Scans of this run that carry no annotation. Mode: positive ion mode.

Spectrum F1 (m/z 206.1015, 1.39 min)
118.0636, 0.12; 142.0634, 0.05; 143.0754, 0.07; 144.0812, 0.21; 146.0599, 0.47; 147.0665, 0.05; 159.0910, 0.17; 170.0602, 0.04; 188.0710, 1.00; 189.0742, 0.05

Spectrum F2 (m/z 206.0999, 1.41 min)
118.0645, 0.16; 130.0686, 0.04; 132.0819, 0.13; 142.0650, 0.04; 143.0722, 0.06; 144.0797, 0.12; 146.0607, 0.58; 159.0948, 0.18; 188.0706, 1.00; 189.0746, 0.23

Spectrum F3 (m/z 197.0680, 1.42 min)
84.9631, 0.11; 121.0778, 0.10; 124.9928, 0.07; 136.9324, 0.08; 137.0032, 0.07; 137.0667, 0.08; 139.0376, 0.07; 140.0438, 0.29; 166.0289, 0.11; 197.0666, 1.00

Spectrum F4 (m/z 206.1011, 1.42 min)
118.0662, 0.11; 132.0796, 0.08; 143.0716, 0.06; 144.0806, 0.15; 146.0604, 0.41; 159.0913, 0.09; 170.0617, 0.08; 171.0656, 0.02; 188.0713, 1.00; 189.0762, 0.11

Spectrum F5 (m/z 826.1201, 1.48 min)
188.0695, 0.33; 205.0948, 0.31; 207.0985, 0.10; 467.2834, 0.10; 558.0229, 0.10; 622.0274, 1.00; 643.2182, 0.09; 644.0223, 0.13; 660.9631, 0.10; 739.3446, 0.10

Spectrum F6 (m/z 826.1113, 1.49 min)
118.0678, 0.12; 188.0715, 0.14; 189.0793, 0.08; 205.0969, 0.13; 208.1426, 0.06; 262.9324, 0.06; 457.9757, 0.08; 622.0334, 1.00; 623.0286, 0.29; 764.0760, 0.07

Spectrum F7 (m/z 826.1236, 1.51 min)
129.0563, 0.10; 146.0554, 0.10; 188.0710, 0.29; 205.0980, 0.15; 206.0947, 0.11; 245.9433, 0.10; 269.9280, 0.07; 477.4330, 0.07; 540.0006, 0.11; 622.0255, 1.00

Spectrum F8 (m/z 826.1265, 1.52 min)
146.0574, 0.08; 188.0719, 0.13; 205.0978, 0.31; 206.1014, 0.07; 245.9414, 0.07; 275.9374, 0.07; 477.9928, 0.07; 588.6241, 0.05; 622.0277, 1.00; 623.0338, 0.15

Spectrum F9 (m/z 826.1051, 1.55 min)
188.0704, 0.29; 205.0975, 0.31; 289.9468, 0.09; 292.9218, 0.11; 414.9254, 0.09; 501.3043, 0.09; 540.0020, 0.10; 575.1406, 0.08; 622.0281, 1.00; 623.0280, 0.24

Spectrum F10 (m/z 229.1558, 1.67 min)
86.0955, 1.00; 116.0711, 0.75; 145.0881, 0.11; 161.0403, 0.12; 165.0513, 0.12; 181.9525, 0.20; 185.1637, 0.18; 196.1131, 0.12; 220.0691, 0.13; 229.1588, 0.59

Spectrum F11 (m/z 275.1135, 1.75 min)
129.1018, 0.69; 130.0555, 0.66; 143.0825, 0.76; 157.0963, 0.52; 194.9346, 0.60; 203.1533, 0.59; 250.9371, 0.50; 252.1232, 0.57; 258.9656, 1.00; 263.0430, 0.52

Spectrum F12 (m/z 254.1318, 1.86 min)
89.0601, 0.48; 103.0404, 0.16; 104.0435, 0.04; 121.0893, 0.04; 133.0852, 0.29; 177.1121, 0.12; 207.1210, 0.18; 235.1162, 0.07; 239.1490, 1.00; 254.1297, 0.04

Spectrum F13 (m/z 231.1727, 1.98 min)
86.0976, 0.19; 116.0914, 0.12; 120.0804, 0.09; 125.1311, 0.08; 132.1042, 0.43; 139.0130, 0.11; 149.0811, 0.11; 172.0768, 0.09; 181.9289, 0.09; 231.1728, 1.00

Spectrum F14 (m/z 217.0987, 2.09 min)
84.0831, 0.10; 87.0988, 0.11; 91.0575, 0.14; 132.0803, 0.12; 143.0718, 0.15; 144.0838, 1.00; 156.1102, 0.12; 196.9496, 0.12; 202.0676, 0.12; 217.1010, 0.79

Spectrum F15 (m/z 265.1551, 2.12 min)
117.9065, 0.06; 118.0884, 0.06; 120.0817, 1.00; 121.0806, 0.11; 132.0860, 0.06; 172.1160, 0.08; 220.1630, 0.07; 240.9319, 0.08; 256.1454, 0.09; 265.1578, 0.53

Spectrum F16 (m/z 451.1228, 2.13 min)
145.0011, 0.07; 173.0810, 0.07; 200.9348, 0.09; 327.2076, 0.08; 353.9706, 0.08; 354.7119, 0.09; 393.6882, 0.08; 434.2151, 0.08; 449.1750, 0.08; 451.1222, 1.00

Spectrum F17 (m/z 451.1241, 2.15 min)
168.1163, 0.07; 225.1244, 0.07; 304.0704, 0.07; 321.1198, 0.19; 331.1859, 0.07; 332.1724, 0.08; 346.1530, 0.09; 448.1972, 0.08; 449.2238, 0.09; 451.1238, 1.00

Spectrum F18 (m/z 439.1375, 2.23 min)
130.0638, 0.11; 149.0627, 0.07; 158.0974, 0.40; 168.0801, 0.10; 188.0718, 0.08; 214.0865, 0.14; 231.0625, 1.00; 231.1116, 0.63; 232.1173, 0.18; 306.1078, 0.07

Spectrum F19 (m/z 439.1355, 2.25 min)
131.0493, 0.06; 158.0975, 0.17; 168.0846, 0.07; 214.0869, 0.18; 231.0630, 1.00; 231.1109, 0.30; 232.0591, 0.06; 232.1143, 0.07; 349.1854, 0.13; 437.1953, 0.10

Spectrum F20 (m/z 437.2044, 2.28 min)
116.0720, 0.20; 156.1340, 0.11; 195.0761, 0.67; 223.0729, 1.00; 231.0575, 0.11; 287.1758, 0.11; 294.1461, 0.12; 322.1369, 0.42; 435.1620, 0.11; 437.2040, 0.29

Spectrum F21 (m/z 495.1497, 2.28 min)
116.0713, 0.13; 165.0954, 0.06; 166.0831, 0.07; 202.0926, 0.06; 266.0671, 0.07; 375.1989, 0.20; 470.3209, 0.07; 492.7840, 0.08; 493.2462, 0.11; 495.1452, 1.00

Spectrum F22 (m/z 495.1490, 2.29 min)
228.7357, 0.04; 245.1259, 0.04; 345.0959, 0.05; 365.1591, 0.04; 375.1968, 0.13; 376.2016, 0.05; 417.0671, 0.04; 493.1558, 0.05; 493.1777, 0.05; 495.1483, 1.00

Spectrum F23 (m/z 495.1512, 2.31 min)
116.0715, 0.03; 138.1293, 0.03; 194.0907, 0.03; 286.1181, 0.05; 326.8778, 0.03; 375.2022, 0.05; 376.1988, 0.04; 491.8935, 0.03; 493.1680, 0.03; 495.1472, 1.00

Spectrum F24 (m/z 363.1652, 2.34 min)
86.0943, 0.05; 128.0684, 0.03; 130.0837, 0.04; 177.1053, 0.04; 223.1559, 0.04; 231.0816, 0.04; 305.1569, 0.08; 319.1356, 0.05; 351.3185, 0.04; 363.1619, 1.00

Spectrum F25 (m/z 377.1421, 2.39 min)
145.0164, 0.04; 200.1435, 0.04; 263.1417, 0.05; 277.0951, 0.06; 319.1335, 0.07; 321.1401, 0.03; 333.0963, 0.04; 360.1490, 0.04; 375.1683, 0.05; 377.1399, 1.00

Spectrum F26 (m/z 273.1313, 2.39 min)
86.0981, 0.13; 147.1123, 0.06; 172.1208, 0.05; 174.1291, 0.06; 192.9134, 0.06; 227.0553, 0.06; 237.1208, 0.07; 257.0492, 0.07; 257.1073, 0.07; 273.1307, 1.00

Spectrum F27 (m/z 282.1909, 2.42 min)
89.0625, 0.11; 130.0900, 0.10; 132.0796, 0.14; 133.0881, 0.14; 139.0202, 0.10; 170.0564, 0.10; 177.1144, 0.20; 192.1020, 0.11; 265.1583, 0.16; 282.1895, 1.00

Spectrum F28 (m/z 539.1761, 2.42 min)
164.1033, 0.04; 176.1226, 0.04; 213.1239, 0.05; 236.0954, 0.04; 287.1484, 0.05; 298.0698, 0.04; 419.2328, 0.08; 437.2379, 0.05; 537.2681, 0.12; 539.1752, 1.00

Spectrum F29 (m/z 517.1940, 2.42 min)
133.0856, 0.08; 171.0795, 0.10; 202.0659, 0.10; 207.0679, 0.09; 230.0781, 0.08; 362.0112, 0.09; 437.2367, 1.00; 438.2387, 0.12; 503.1718, 0.08; 515.3149, 0.10

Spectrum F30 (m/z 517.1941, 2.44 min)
114.1072, 0.06; 114.9428, 0.07; 250.1254, 0.05; 272.1676, 0.06; 316.1146, 0.06; 398.2173, 0.06; 405.2084, 0.06; 437.2350, 1.00; 438.2401, 0.06; 514.2644, 0.05

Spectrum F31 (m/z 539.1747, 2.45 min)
133.1667, 0.14; 239.0867, 0.16; 326.0853, 0.12; 405.1475, 0.12; 419.2370, 0.13; 427.2264, 0.13; 537.1980, 0.14; 537.2391, 0.15; 537.2803, 0.17; 539.1671, 1.00

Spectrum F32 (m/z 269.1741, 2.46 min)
108.0442, 0.16; 135.0825, 0.08; 156.0099, 0.17; 179.1032, 0.11; 205.1546, 0.14; 223.1722, 0.12; 233.1543, 0.27; 246.0901, 0.08; 251.1691, 0.13; 269.1761, 1.00

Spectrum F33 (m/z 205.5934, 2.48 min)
110.0914, 0.04; 129.1023, 0.04; 139.0547, 0.13; 145.0190, 0.07; 148.0504, 0.08; 161.0646, 0.39; 163.0289, 0.14; 181.0434, 0.06; 183.0781, 1.00; 189.0435, 0.06

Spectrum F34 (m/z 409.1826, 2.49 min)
84.0806, 0.02; 226.0715, 0.02; 257.1148, 0.01; 287.3405, 0.01; 303.1118, 0.02; 321.1623, 0.02; 349.1844, 0.11; 398.6705, 0.02; 407.1880, 0.99; 409.1836, 1.00

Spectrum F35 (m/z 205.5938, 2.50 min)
120.0778, 0.14; 139.0523, 0.43; 145.0165, 0.26; 148.0563, 0.13; 161.0655, 1.00; 163.0273, 0.21; 174.0745, 0.11; 179.0249, 0.11; 183.0799, 0.66; 189.0437, 0.30

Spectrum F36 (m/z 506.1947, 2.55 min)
86.0982, 0.23; 146.0539, 0.16; 254.1237, 0.20; 269.1288, 0.14; 315.1321, 1.00; 316.1352, 0.33; 357.1327, 0.17; 479.2115, 0.20; 489.1583, 0.16; 506.1937, 0.52

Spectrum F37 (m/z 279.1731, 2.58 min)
86.0974, 0.11; 115.0795, 0.06; 120.0564, 0.06; 120.0815, 1.00; 121.0837, 0.19; 132.1072, 0.05; 180.8859, 0.05; 232.1069, 0.06; 233.1676, 0.07; 279.1760, 0.31

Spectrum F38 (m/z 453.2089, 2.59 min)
224.0591, 0.02; 233.1631, 0.02; 248.1442, 0.02; 284.9347, 0.02; 308.1896, 0.02; 407.1930, 0.02; 409.0730, 0.02; 434.1803, 0.03; 451.2162, 0.50; 453.2086, 1.00

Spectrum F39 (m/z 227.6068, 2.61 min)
126.0410, 0.10; 139.0532, 0.12; 145.0188, 0.17; 161.0658, 0.73; 163.0266, 0.28; 183.0793, 0.46; 189.0429, 0.34; 205.0916, 1.00; 207.0565, 0.65; 208.0587, 0.11

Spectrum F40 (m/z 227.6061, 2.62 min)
139.0501, 0.13; 145.0187, 0.15; 161.0649, 0.37; 163.0289, 0.24; 181.0397, 0.14; 183.0776, 0.44; 189.0431, 0.20; 205.0914, 1.00; 207.0548, 0.33; 225.0662, 0.10

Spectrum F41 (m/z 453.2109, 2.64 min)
393.2093, 0.13; 394.2126, 0.03; 451.2151, 1.00; 453.2128, 0.15

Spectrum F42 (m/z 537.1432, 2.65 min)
187.0073, 0.38; 205.0186, 0.95; 213.1252, 0.22; 223.0297, 1.00; 224.0295, 0.21; 227.1038, 0.30; 241.0381, 0.97; 371.0807, 0.63; 372.0849, 0.34; 389.0895, 0.79

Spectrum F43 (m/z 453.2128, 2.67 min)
143.1197, 0.01; 393.2078, 0.12; 394.2158, 0.03; 451.1069, 0.01; 451.2150, 1.00; 453.2134, 0.07

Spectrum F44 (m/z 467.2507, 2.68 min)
86.0981, 0.10; 193.0973, 0.08; 263.0685, 0.08; 323.1809, 0.07; 362.1560, 0.08; 406.1797, 0.12; 407.1912, 0.18; 449.1603, 0.07; 465.1985, 0.73; 467.2469, 1.00

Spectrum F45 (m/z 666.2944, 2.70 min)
251.0844, 0.14; 480.2663, 0.08; 491.0986, 0.13; 497.2188, 0.18; 551.2926, 0.12; 569.3152, 1.00; 570.3149, 0.33; 580.6100, 0.08; 638.7361, 0.10; 663.3111, 0.12

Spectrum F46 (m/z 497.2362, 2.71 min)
136.0810, 0.02; 205.0900, 0.03; 213.0847, 0.02; 312.0099, 0.02; 323.1543, 0.02; 407.1910, 0.02; 494.2696, 0.03; 495.1541, 0.02; 495.2415, 0.48; 497.2350, 1.00

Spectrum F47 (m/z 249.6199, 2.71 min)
145.0187, 0.30; 161.0652, 0.31; 163.0293, 0.19; 174.0766, 0.14; 183.0782, 0.37; 189.0432, 0.19; 205.0923, 0.37; 207.0554, 0.45; 227.1060, 1.00; 233.0718, 0.27

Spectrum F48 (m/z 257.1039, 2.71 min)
89.0568, 0.16; 138.0313, 0.25; 147.0387, 0.30; 179.0004, 0.23; 182.0507, 0.23; 204.0720, 0.15; 204.1213, 0.13; 230.2533, 0.14; 235.0918, 0.21; 257.1052, 1.00

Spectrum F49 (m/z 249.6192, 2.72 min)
145.0201, 0.13; 161.0657, 0.32; 163.0277, 0.25; 183.0786, 0.24; 189.0442, 0.26; 196.0882, 0.10; 205.0898, 0.30; 207.0542, 0.48; 227.1044, 1.00; 233.0690, 0.35

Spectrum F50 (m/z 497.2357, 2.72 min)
236.0667, 0.01; 245.2425, 0.01; 378.2368, 0.01; 437.2410, 0.08; 438.2408, 0.03; 495.2401, 1.00; 497.2352, 0.78

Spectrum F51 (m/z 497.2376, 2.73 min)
437.2359, 0.08; 438.2420, 0.03; 495.1562, 0.01; 495.2413, 1.00; 497.2385, 0.22

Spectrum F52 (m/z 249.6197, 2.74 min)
139.0542, 0.16; 145.0157, 0.17; 161.0649, 0.32; 163.0292, 0.16; 174.0735, 0.30; 183.0791, 0.27; 205.0921, 0.53; 207.0548, 0.33; 227.1053, 1.00; 233.0702, 0.35

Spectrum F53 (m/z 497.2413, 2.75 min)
437.2363, 0.10; 438.2359, 0.02; 495.1166, 0.01; 495.2423, 1.00; 497.2392, 0.11

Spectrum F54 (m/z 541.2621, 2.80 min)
230.0719, 0.01; 263.1044, 0.01; 273.2517, 0.01; 306.8806, 0.01; 342.1416, 0.01; 462.1656, 0.01; 467.3914, 0.01; 539.1981, 0.02; 539.2671, 0.29; 541.2627, 1.00

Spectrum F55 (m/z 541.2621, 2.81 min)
86.0977, 0.01; 187.1093, 0.01; 229.1570, 0.02; 271.1342, 0.01; 315.1455, 0.01; 481.2675, 0.03; 538.2556, 0.01; 539.1172, 0.02; 539.2674, 0.56; 541.2623, 1.00

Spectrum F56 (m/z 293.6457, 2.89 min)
161.0649, 0.33; 163.0287, 0.24; 189.0453, 0.32; 207.0538, 0.47; 218.1016, 0.27; 233.0692, 0.30; 249.1175, 0.33; 251.0807, 0.43; 271.1314, 1.00; 277.0984, 0.36

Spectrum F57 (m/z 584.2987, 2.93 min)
155.0808, 0.03; 329.0753, 0.03; 347.0868, 0.02; 525.2882, 0.47; 526.2917, 0.10; 527.2898, 0.03; 527.3105, 0.03; 581.3064, 0.02; 582.2411, 0.03; 584.2961, 1.00

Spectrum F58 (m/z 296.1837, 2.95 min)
80.0550, 0.25; 89.0602, 1.00; 102.0690, 0.19; 107.0719, 0.13; 124.0817, 0.22; 133.0871, 0.89; 146.0940, 0.22; 155.0982, 0.20; 177.1131, 0.37; 199.1218, 0.08

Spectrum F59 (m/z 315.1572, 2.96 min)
89.0604, 0.05; 163.0286, 0.03; 189.0429, 0.03; 207.0553, 0.05; 233.0704, 0.06; 251.0798, 0.03; 271.1330, 0.03; 277.0972, 0.04; 293.1428, 0.13; 315.1577, 1.00

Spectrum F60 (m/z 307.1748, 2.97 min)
89.0610, 1.00; 116.0727, 0.26; 133.0862, 0.62; 144.0760, 0.54; 166.0928, 0.45; 177.1163, 0.42; 188.1020, 0.34; 227.1552, 0.17; 247.0816, 0.17; 283.1699, 0.23

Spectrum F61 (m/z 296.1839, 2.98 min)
80.0565, 0.17; 89.0603, 1.00; 102.0692, 0.21; 124.0804, 0.21; 133.0851, 0.69; 151.0956, 0.07; 155.0985, 0.15; 173.0940, 0.06; 177.1119, 0.16; 221.1404, 0.06

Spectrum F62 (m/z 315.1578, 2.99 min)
89.0587, 0.06; 145.0159, 0.06; 163.0293, 0.07; 188.1023, 0.06; 233.0724, 0.09; 249.1200, 0.06; 251.0791, 0.07; 277.0940, 0.08; 293.1481, 0.12; 315.1561, 1.00

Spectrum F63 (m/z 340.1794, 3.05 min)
89.0609, 0.03; 133.0556, 0.02; 144.0789, 0.03; 166.0907, 0.02; 177.1142, 0.02; 329.6936, 0.01; 337.6653, 0.02; 338.1668, 0.03; 338.6717, 0.02; 340.1789, 1.00

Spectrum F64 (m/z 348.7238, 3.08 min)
89.0604, 1.00; 124.0823, 0.15; 133.0870, 0.98; 144.0759, 0.12; 155.0988, 0.25; 177.1123, 0.51; 199.1272, 0.25; 221.1387, 0.19; 340.2107, 0.18; 347.1762, 0.14

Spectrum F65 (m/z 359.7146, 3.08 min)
89.0602, 1.00; 133.0870, 0.60; 144.0783, 0.34; 166.0914, 0.30; 177.1117, 0.25; 188.1033, 0.20; 210.1173, 0.20; 232.1293, 0.13; 251.0836, 0.14; 351.1987, 0.26

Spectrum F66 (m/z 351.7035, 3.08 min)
89.0605, 1.00; 90.0630, 0.15; 133.0851, 0.65; 144.0783, 0.38; 166.0905, 0.46; 177.1134, 0.20; 188.1049, 0.23; 210.1172, 0.10; 265.1653, 0.07; 283.1743, 0.10

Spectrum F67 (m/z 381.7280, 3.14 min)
89.0600, 1.00; 133.0858, 0.95; 144.0780, 0.39; 166.0911, 0.44; 177.1149, 0.45; 188.1041, 0.57; 210.1171, 0.32; 232.1297, 0.17; 373.2154, 0.40; 373.7156, 0.21

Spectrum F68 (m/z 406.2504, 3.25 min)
80.0557, 0.16; 87.0451, 0.12; 89.0599, 0.99; 102.0683, 0.22; 124.0817, 0.24; 133.0859, 1.00; 155.1002, 0.40; 177.1111, 0.53; 199.1251, 0.14; 221.1405, 0.15

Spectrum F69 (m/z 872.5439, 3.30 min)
87.0429, 0.04; 89.0631, 0.20; 133.0860, 0.34; 177.1118, 0.17; 221.1338, 0.04; 423.2576, 0.04; 801.6007, 0.04; 855.5247, 0.07; 856.5119, 0.05; 872.5398, 1.00

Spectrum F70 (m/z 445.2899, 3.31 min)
89.0601, 0.70; 133.0871, 1.00; 144.0795, 0.25; 177.1116, 0.53; 188.1029, 0.29; 199.1281, 0.28; 210.1153, 0.27; 428.2614, 0.35; 436.7748, 0.42; 439.2531, 0.36

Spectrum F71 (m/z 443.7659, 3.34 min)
87.0461, 0.43; 89.0602, 0.58; 103.0413, 0.31; 133.0857, 0.95; 155.0986, 0.29; 177.1138, 1.00; 219.1143, 0.19; 221.1362, 0.19; 243.1530, 0.30; 277.1954, 0.27

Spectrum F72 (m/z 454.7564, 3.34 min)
87.0459, 0.41; 89.0606, 1.00; 103.0401, 0.31; 133.0855, 0.33; 134.0904, 0.21; 144.0778, 0.26; 217.1035, 0.41; 221.1416, 0.26; 261.1300, 0.30; 443.7645, 0.25

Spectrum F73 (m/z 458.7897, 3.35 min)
89.0606, 0.79; 124.0803, 0.11; 133.0870, 1.00; 177.1145, 0.39; 199.1300, 0.16; 210.1183, 0.14; 221.1375, 0.26; 243.1521, 0.21; 450.2758, 0.15; 457.2363, 0.15

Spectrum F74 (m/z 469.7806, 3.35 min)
89.0608, 0.93; 133.0863, 1.00; 166.0912, 0.38; 177.1123, 0.69; 188.1036, 0.29; 210.1163, 0.30; 221.1404, 0.34; 450.2763, 0.34; 461.2621, 0.74; 461.7752, 0.36

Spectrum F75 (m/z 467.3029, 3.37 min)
89.0607, 1.00; 133.0847, 0.88; 177.1110, 0.44; 188.1054, 0.26; 221.1376, 0.30; 243.1520, 0.31; 450.2789, 0.45; 450.7736, 0.33; 459.2972, 0.29; 461.2680, 0.32

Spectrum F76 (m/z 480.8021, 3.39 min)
89.0607, 1.00; 133.0856, 0.86; 144.0764, 0.12; 166.0911, 0.15; 177.1129, 0.61; 221.1373, 0.30; 232.1262, 0.13; 243.1535, 0.16; 472.7942, 0.17; 479.2486, 0.26

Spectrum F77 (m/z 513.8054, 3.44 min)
89.0598, 0.63; 133.0871, 1.00; 177.1119, 0.44; 188.1059, 0.24; 232.1297, 0.18; 494.3029, 0.26; 502.8131, 0.28; 505.2990, 0.23; 505.7924, 0.27; 513.8021, 0.29

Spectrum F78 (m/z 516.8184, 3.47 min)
89.0600, 0.91; 102.0686, 0.15; 124.0810, 0.14; 133.0858, 1.00; 134.0914, 0.19; 155.0997, 0.23; 177.1132, 0.57; 199.1246, 0.21; 221.1377, 0.39; 243.1519, 0.14

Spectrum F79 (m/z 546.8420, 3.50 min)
89.0606, 1.00; 133.0868, 0.85; 177.1125, 0.60; 199.1264, 0.24; 221.1386, 0.45; 232.1347, 0.18; 243.1519, 0.22; 265.1637, 0.27; 545.2856, 0.23; 546.8436, 0.17

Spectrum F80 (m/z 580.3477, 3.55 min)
80.0565, 0.21; 89.0607, 1.00; 133.0861, 0.80; 177.1128, 0.73; 221.1415, 0.26; 568.8585, 0.58; 571.3328, 0.44; 571.8391, 0.28; 577.3704, 0.30; 580.3414, 0.48

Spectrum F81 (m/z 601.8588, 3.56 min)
89.0608, 0.54; 133.0866, 0.62; 177.1120, 0.37; 221.1412, 0.32; 590.8708, 0.60; 591.3687, 0.35; 593.3461, 0.50; 599.3822, 0.51; 599.8854, 0.32; 601.8594, 1.00

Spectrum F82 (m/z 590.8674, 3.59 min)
89.0601, 0.72; 131.0696, 0.19; 133.0874, 1.00; 166.0934, 0.13; 177.1127, 0.53; 221.1388, 0.21; 265.1663, 0.14; 582.3582, 0.20; 589.3192, 0.19; 590.8682, 0.17

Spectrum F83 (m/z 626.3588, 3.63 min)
89.0606, 0.40; 133.0861, 0.60; 177.1125, 0.35; 221.1394, 0.22; 265.1643, 0.17; 623.0321, 1.00; 623.8676, 0.25; 624.0322, 0.33; 624.3699, 0.28; 626.3503, 0.38

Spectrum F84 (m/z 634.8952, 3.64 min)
87.0452, 0.36; 89.0609, 0.92; 133.0870, 1.00; 155.1011, 0.28; 177.1121, 0.53; 199.1307, 0.17; 221.1363, 0.18; 265.1613, 0.25; 633.3438, 0.18; 634.9022, 0.28

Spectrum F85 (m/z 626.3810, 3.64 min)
89.0608, 0.54; 124.0817, 0.14; 133.0867, 0.37; 177.1127, 0.37; 199.1274, 0.15; 221.1358, 0.13; 623.0292, 1.00; 623.8738, 0.16; 624.0325, 0.35; 624.3688, 0.20

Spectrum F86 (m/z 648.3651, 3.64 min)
89.0600, 0.38; 133.0847, 0.49; 177.1125, 0.30; 232.1356, 0.32; 637.3734, 0.69; 637.8714, 0.36; 645.3561, 0.25; 645.8873, 1.00; 646.3865, 0.69; 648.3636, 1.00

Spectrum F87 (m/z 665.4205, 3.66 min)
89.0593, 0.81; 131.0664, 0.17; 133.0870, 1.00; 177.1111, 0.41; 317.7086, 0.14; 656.9088, 0.46; 657.4114, 0.54; 659.3769, 0.37; 659.8966, 0.19; 665.4191, 0.82

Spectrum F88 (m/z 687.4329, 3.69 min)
89.0608, 0.57; 133.0857, 0.55; 177.1133, 0.28; 678.9126, 0.27; 679.4195, 0.26; 679.9207, 0.22; 681.3940, 0.23; 681.9022, 0.28; 682.4020, 0.20; 687.4341, 1.00

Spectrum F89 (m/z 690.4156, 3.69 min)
89.0605, 0.73; 133.0848, 0.97; 177.1117, 0.46; 678.9148, 0.22; 679.4183, 0.23; 687.4395, 0.81; 687.9397, 0.59; 688.3646, 0.15; 688.4384, 0.40; 690.4124, 1.00

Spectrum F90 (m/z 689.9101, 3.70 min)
89.0609, 0.55; 133.0865, 0.45; 155.1003, 0.12; 177.1131, 0.42; 221.1406, 0.13; 678.9251, 0.28; 679.4242, 0.18; 687.4349, 1.00; 687.9339, 0.45; 689.9130, 0.62

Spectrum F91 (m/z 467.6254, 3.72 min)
89.0609, 0.86; 102.0692, 0.20; 124.0808, 0.32; 133.0862, 1.00; 146.0937, 0.21; 155.0996, 0.21; 156.0800, 0.21; 177.1117, 0.94; 215.1297, 0.43; 345.1444, 0.31

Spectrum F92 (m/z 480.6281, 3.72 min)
89.0611, 0.98; 124.0811, 0.49; 133.0857, 1.00; 144.0784, 0.36; 166.0899, 0.33; 177.1127, 0.89; 188.1033, 0.36; 221.1361, 0.36; 254.1443, 0.32; 265.1654, 0.41

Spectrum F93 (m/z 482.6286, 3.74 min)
80.0533, 0.20; 89.0610, 1.00; 102.0678, 0.23; 124.0788, 0.15; 133.0872, 0.90; 146.0942, 0.24; 155.0989, 0.29; 177.1137, 0.77; 188.1040, 0.22; 221.1354, 0.19

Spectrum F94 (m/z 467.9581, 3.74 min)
89.0598, 0.98; 131.0697, 0.18; 133.0873, 1.00; 166.0887, 0.30; 177.1089, 0.44; 180.1022, 0.16; 215.1306, 0.48; 221.1405, 0.22; 345.1447, 0.89; 466.2942, 0.18

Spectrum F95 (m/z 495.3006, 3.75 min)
89.0616, 0.97; 133.0873, 1.00; 144.0763, 0.20; 155.0988, 0.21; 166.0892, 0.21; 175.0950, 0.18; 177.1105, 0.72; 221.1342, 0.24; 396.3235, 0.30; 414.3393, 0.39

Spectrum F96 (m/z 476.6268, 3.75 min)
80.0559, 0.34; 87.0464, 0.16; 89.0595, 0.93; 102.0687, 0.51; 124.0821, 0.29; 133.0851, 1.00; 146.0950, 0.31; 155.1010, 0.33; 177.1118, 0.39; 199.1249, 0.18

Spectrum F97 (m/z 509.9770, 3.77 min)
89.0608, 0.89; 133.0855, 1.00; 146.0939, 0.22; 167.0938, 0.21; 177.1154, 1.00; 199.1281, 0.27; 210.1180, 0.41; 215.1294, 0.23; 232.1318, 0.30; 285.8621, 0.20

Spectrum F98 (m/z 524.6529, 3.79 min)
89.0592, 0.93; 133.0875, 1.00; 144.0753, 0.21; 166.0928, 0.21; 177.1093, 0.38; 188.1034, 0.35; 199.1256, 0.28; 210.1185, 0.40; 221.1351, 0.33; 522.2234, 0.19

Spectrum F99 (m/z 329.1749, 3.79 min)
147.0446, 0.10; 149.0717, 0.09; 169.0647, 0.09; 185.1138, 0.09; 204.0010, 0.09; 205.0681, 0.08; 225.1289, 0.09; 267.1417, 0.13; 276.1489, 0.09; 329.1736, 1.00

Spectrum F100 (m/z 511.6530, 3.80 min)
89.0608, 0.52; 124.0837, 0.12; 131.0718, 0.12; 133.0871, 1.00; 177.1128, 0.68; 188.1044, 0.30; 215.1262, 0.18; 221.1423, 0.17; 243.1499, 0.13; 509.3113, 0.14

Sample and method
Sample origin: Homo sapiens
Instrument: maXis
Study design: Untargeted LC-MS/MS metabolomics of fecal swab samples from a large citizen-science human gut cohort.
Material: feces
Clinical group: unhealthy (not otherwise specified)
Extract: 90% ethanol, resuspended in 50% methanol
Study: AmericanGut3K dataset
Tags: Fecal
